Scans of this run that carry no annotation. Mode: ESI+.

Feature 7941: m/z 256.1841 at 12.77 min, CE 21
strong (>30%): 256.184
medium (5-30%): 194.009
weak (<5%): 125.107 88.076

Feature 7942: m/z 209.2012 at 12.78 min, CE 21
strong (>30%): 209.201
weak (<5%): 149.023 167.034

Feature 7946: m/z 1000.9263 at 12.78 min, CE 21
strong (>30%): 1000.924
medium (5-30%): 577.451
weak (<5%): 161.833 169.009 860.990 287.841

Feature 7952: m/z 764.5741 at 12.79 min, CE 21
strong (>30%): 102.128 764.574

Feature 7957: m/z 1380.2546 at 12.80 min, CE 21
strong (>30%): 701.621
medium (5-30%): 702.625 333.277
weak (<5%): 1380.252

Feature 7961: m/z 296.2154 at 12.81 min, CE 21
strong (>30%): 296.215 207.186
medium (5-30%): 125.107

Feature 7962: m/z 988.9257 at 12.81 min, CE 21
strong (>30%): 988.926
medium (5-30%): 446.790
weak (<5%): 331.195 710.379 407.157 258.057 237.089

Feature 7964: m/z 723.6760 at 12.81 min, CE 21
strong (>30%): 664.456 608.393 552.331
medium (5-30%): 387.050 380.127 374.675 498.738

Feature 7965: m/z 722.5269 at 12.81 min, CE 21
strong (>30%): 722.527 607.392 663.453
medium (5-30%): 551.329 495.266
weak (<5%): 369.353 541.401 132.097

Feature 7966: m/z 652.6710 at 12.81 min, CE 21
strong (>30%): 88.112
medium (5-30%): 652.674 565.565
weak (<5%): 120.053 146.961 164.068

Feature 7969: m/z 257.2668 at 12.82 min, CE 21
strong (>30%): 257.267
weak (<5%): 195.012 194.010 196.005

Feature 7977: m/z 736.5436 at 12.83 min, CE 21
strong (>30%): 736.543
medium (5-30%): 607.391 663.454 551.328
weak (<5%): 495.264 141.046 102.128 90.022 354.385 158.884

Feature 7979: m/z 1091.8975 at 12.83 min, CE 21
strong (>30%): 413.266
medium (5-30%): 239.029 545.932 947.655

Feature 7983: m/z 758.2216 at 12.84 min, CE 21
strong (>30%): 758.221
medium (5-30%): 299.061 503.107 415.036 429.089 359.029 355.070 281.051 149.045 221.084 341.019 184.074 239.095
weak (<5%): 225.043

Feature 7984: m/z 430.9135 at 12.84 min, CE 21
strong (>30%): 158.964
medium (5-30%): 430.915 64.978 60.081
weak (<5%): 98.984 311.294 320.190

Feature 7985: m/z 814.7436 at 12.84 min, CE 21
strong (>30%): 814.744 184.073
medium (5-30%): 762.081 621.510 338.994 758.793 222.776 277.768

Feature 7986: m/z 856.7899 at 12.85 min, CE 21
strong (>30%): 102.128
medium (5-30%): 856.786 512.182 103.002 617.399 130.997 429.358
weak (<5%): 280.944 185.004 171.874 125.163

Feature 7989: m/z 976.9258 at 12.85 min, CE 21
strong (>30%): 102.128 976.927
medium (5-30%): 892.415 767.096 192.243 491.981 245.121 127.894

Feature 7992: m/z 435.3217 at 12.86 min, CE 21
strong (>30%): 435.326 125.276 395.644
medium (5-30%): 74.382 283.576 55.117 258.982 91.660 124.774 376.234 140.289

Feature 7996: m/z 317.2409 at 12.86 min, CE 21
strong (>30%): 102.128
medium (5-30%): 123.940 270.766 140.853

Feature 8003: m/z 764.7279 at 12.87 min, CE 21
strong (>30%): 102.128

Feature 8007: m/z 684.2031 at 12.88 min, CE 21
strong (>30%): 684.202 429.089
medium (5-30%): 355.070 359.028 73.047 225.043 341.019 221.085
weak (<5%): 281.051 681.747 244.146 415.954 461.051 489.057

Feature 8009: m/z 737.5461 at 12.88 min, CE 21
strong (>30%): 737.546
medium (5-30%): 664.456 608.394 552.333 201.923 271.771 686.233 294.142 378.244 561.044

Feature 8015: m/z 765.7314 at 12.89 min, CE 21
strong (>30%): 102.128
medium (5-30%): 103.131

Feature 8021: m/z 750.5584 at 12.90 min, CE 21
strong (>30%): 88.112 750.558

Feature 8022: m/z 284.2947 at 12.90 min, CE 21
strong (>30%): 284.295
weak (<5%): 284.056

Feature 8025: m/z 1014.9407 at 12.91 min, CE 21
strong (>30%): 1014.941
medium (5-30%): 331.871 601.110 470.991

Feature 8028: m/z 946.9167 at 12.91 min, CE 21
strong (>30%): 102.128
medium (5-30%): 624.966 570.465 335.771 668.695 187.118 175.994 107.918

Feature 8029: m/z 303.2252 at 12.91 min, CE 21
strong (>30%): 102.128
medium (5-30%): 103.873 57.957 301.267

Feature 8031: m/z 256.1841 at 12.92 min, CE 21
strong (>30%): 256.184
medium (5-30%): 194.009
weak (<5%): 125.107 88.076

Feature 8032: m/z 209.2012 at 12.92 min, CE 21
strong (>30%): 209.201
weak (<5%): 149.023 167.034

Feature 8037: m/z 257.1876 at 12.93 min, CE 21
strong (>30%): 257.188
weak (<5%): 195.013 196.005 194.180 242.786 208.779 209.212 180.817 126.111 160.040 147.970

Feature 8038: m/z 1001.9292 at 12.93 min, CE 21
strong (>30%): 570.849 473.016 375.723 398.475 245.003 117.003

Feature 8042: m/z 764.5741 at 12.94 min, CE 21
strong (>30%): 102.128 764.574

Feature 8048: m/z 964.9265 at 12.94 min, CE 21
strong (>30%): 102.128 964.928

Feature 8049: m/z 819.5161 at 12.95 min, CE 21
strong (>30%): 453.761 517.309 518.853 296.297 90.035 195.087 89.030 303.270

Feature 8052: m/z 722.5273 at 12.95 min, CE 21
strong (>30%): 722.527 369.352 607.391 663.454
medium (5-30%): 551.328 495.267
weak (<5%): 500.981 274.116 75.960 235.164 656.609 97.032 251.865

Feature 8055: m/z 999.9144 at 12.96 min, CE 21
strong (>30%): 719.579 363.263 633.581 896.125

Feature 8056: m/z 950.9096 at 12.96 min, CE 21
strong (>30%): 950.916 203.085
medium (5-30%): 303.778 103.131 149.149 862.060 366.920 136.008 308.181 222.119 168.077 512.003 171.945

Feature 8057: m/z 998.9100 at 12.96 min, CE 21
strong (>30%): 998.909
medium (5-30%): 754.560 329.138 612.035 466.870 369.112 606.535 121.891 625.004

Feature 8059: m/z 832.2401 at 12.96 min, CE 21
strong (>30%): 832.237 355.070
medium (5-30%): 299.062 102.128 202.090 429.090 221.084 239.095 415.036 480.425 281.052 161.848 145.855 558.447

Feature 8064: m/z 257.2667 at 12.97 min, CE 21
strong (>30%): 257.267
weak (<5%): 195.012 196.006 202.090 168.911 65.982 163.172 194.009

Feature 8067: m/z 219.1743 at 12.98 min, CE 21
strong (>30%): 219.174
weak (<5%): 203.142 119.153

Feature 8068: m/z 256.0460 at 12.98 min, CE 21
strong (>30%): 256.046 194.009
medium (5-30%): 88.076

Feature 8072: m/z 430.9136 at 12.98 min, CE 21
strong (>30%): 158.964
medium (5-30%): 430.915 64.977 60.081
weak (<5%): 311.294

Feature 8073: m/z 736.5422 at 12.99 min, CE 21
strong (>30%): 736.543
medium (5-30%): 663.454 607.390 551.330
weak (<5%): 711.482 481.700 202.066 413.268 222.817

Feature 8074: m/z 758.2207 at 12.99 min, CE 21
strong (>30%): 299.062 184.074 504.106 300.063 355.071 356.071 149.045
medium (5-30%): 429.090 359.029 430.089 341.018 281.051 360.030 415.037

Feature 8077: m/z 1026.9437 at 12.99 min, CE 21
strong (>30%): 1026.936
medium (5-30%): 151.820 961.970 219.832 457.676 275.780

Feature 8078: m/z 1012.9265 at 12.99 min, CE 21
strong (>30%): 1012.936
medium (5-30%): 639.747 245.852 613.624 440.140 254.792 132.835 688.572

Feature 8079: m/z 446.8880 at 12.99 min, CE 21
strong (>30%): 174.938 149.023 279.018 86.917

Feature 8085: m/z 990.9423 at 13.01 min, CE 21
strong (>30%): 990.942
weak (<5%): 230.282 846.730 227.755 972.115 562.004 378.188 395.928 165.088

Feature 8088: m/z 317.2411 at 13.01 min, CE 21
strong (>30%): 102.128
medium (5-30%): 155.111 127.167

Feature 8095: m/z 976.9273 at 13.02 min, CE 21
strong (>30%): 976.927
weak (<5%): 936.174 523.691 397.873 150.050 450.708 929.205 653.361 277.773 268.824 301.198 116.097 155.935

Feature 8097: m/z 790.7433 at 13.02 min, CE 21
strong (>30%): 605.552 790.740
medium (5-30%): 606.551 434.004 746.145 647.247

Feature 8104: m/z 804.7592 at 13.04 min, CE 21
strong (>30%): 414.270 413.266
medium (5-30%): 142.159 804.759 415.273
weak (<5%): 142.123 587.868 301.833

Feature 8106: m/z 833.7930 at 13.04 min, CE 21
strong (>30%): 102.128 355.071
medium (5-30%): 356.071 299.062 103.131 221.085 833.792 357.068 281.051 747.488 149.045 300.062
weak (<5%): 225.043 536.225

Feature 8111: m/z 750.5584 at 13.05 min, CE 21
strong (>30%): 88.112 750.558
medium (5-30%): 370.355
weak (<5%): 369.352

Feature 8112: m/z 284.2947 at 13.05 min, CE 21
strong (>30%): 284.295
weak (<5%): 284.056

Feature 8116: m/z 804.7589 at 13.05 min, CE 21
strong (>30%): 414.270 413.266 415.272 142.159
medium (5-30%): 697.274 232.114 139.868 433.529 161.023

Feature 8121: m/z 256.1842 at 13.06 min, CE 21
strong (>30%): 256.184
medium (5-30%): 194.009
weak (<5%): 125.107 88.076

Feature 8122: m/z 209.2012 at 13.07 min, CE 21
strong (>30%): 209.201
weak (<5%): 149.023 167.034

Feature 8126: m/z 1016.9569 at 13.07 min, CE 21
strong (>30%): 1016.958
medium (5-30%): 355.072 221.084 299.062
weak (<5%): 709.430 193.189 539.632 319.876 848.656

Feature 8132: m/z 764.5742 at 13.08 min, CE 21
strong (>30%): 102.128 764.574

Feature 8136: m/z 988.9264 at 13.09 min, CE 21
strong (>30%): 988.935
medium (5-30%): 116.051
weak (<5%): 594.599 416.847

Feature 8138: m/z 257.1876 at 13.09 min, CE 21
strong (>30%): 257.188
weak (<5%): 195.013 196.006 244.945 237.219 155.943 106.125

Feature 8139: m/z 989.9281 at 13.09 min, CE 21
strong (>30%): 989.935
medium (5-30%): 283.880 357.906 646.123 171.787 358.797 220.234
weak (<5%): 447.697

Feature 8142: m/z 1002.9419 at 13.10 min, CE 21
strong (>30%): 1002.941
weak (<5%): 357.149 166.223 152.309 122.064

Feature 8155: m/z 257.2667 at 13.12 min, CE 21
strong (>30%): 257.267
weak (<5%): 195.013 196.005 196.952 218.915 237.019 171.890

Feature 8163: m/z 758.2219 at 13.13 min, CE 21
strong (>30%): 758.221 299.062
medium (5-30%): 281.051 429.088 355.070 503.108 415.038 359.029 149.045 221.084 184.073 225.042 341.019
weak (<5%): 239.095

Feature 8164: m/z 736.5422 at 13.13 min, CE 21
strong (>30%): 736.542
medium (5-30%): 663.454 551.327 369.351 607.389
weak (<5%): 495.264 618.054 100.075 224.159 142.178

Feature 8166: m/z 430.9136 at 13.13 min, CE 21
strong (>30%): 158.964
medium (5-30%): 430.915 64.978 60.081
weak (<5%): 208.954 294.940 98.984 59.917 174.905 213.231 281.305

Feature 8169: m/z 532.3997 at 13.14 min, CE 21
strong (>30%): 142.123 408.282 332.332 195.821
medium (5-30%): 471.668 415.364 316.298

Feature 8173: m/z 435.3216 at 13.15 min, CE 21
strong (>30%): 435.325
medium (5-30%): 298.861 215.075 50.984 311.689 75.087

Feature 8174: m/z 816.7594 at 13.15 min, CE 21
strong (>30%): 203.085 816.764 154.159
medium (5-30%): 184.073 177.953 297.151 176.982 335.723

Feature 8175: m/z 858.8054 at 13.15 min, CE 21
strong (>30%): 102.128
medium (5-30%): 858.814
weak (<5%): 164.074 411.103 277.801 506.366 107.124 249.735

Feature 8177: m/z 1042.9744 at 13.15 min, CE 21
strong (>30%): 1042.972
medium (5-30%): 317.264 184.964 629.119 609.190 395.366 470.876 247.726

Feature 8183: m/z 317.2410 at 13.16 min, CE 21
strong (>30%): 102.128
medium (5-30%): 172.967 58.005 62.919 231.992 229.215 121.967 185.150

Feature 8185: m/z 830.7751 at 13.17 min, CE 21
strong (>30%): 830.779 541.906 510.800 122.009 102.920 218.220

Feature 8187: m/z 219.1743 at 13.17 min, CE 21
strong (>30%): 219.174
weak (<5%): 156.886 120.127 114.118

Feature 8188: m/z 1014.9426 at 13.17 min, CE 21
strong (>30%): 1014.949
medium (5-30%): 459.498 444.722 676.399 220.108 108.034 126.133

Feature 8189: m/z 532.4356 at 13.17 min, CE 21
strong (>30%): 142.123 146.054 356.923
medium (5-30%): 233.283 233.006 178.815 228.092 290.981 137.142 279.174

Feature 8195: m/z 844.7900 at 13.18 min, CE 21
strong (>30%): 844.780
medium (5-30%): 103.143 139.033 382.064 245.740 552.396 197.045 201.099 789.909

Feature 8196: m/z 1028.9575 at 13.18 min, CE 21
strong (>30%): 1028.957
medium (5-30%): 233.260 605.854 554.570 139.961

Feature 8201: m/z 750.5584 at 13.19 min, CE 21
strong (>30%): 88.112 750.558

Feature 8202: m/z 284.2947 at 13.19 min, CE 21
strong (>30%): 284.295
weak (<5%): 284.055

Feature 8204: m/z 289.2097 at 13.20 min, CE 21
strong (>30%): 88.112
medium (5-30%): 271.147 233.027 102.129 57.982 191.180

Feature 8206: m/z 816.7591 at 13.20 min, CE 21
strong (>30%): 156.175
medium (5-30%): 400.076 284.740 231.824 381.950 258.879 776.435

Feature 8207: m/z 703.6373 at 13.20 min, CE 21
strong (>30%): 703.637
medium (5-30%): 184.073 158.964 335.292 430.912 468.306
weak (<5%): 180.174 290.180 288.344 119.049

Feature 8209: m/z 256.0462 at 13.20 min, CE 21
strong (>30%): 256.046 194.009
medium (5-30%): 125.107

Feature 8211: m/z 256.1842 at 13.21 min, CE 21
strong (>30%): 256.184
weak (<5%): 194.009 88.076 125.107

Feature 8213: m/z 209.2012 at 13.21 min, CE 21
strong (>30%): 209.201
weak (<5%): 149.023 167.034

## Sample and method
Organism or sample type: Homo sapiens; human cytomegalovirus
Mass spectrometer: Thermo Orbitrap Exploris 240
Study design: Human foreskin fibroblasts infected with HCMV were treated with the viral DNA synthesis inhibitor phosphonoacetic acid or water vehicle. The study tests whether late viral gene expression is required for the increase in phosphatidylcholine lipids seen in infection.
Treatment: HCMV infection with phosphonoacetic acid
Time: 72 hours post infection
Material: cultured primary fibroblast cells
Dose: 100 ug/mL
Strain: primary human foreskin fibroblasts (HFF)
Method: positive mode, reversed phase C18
Data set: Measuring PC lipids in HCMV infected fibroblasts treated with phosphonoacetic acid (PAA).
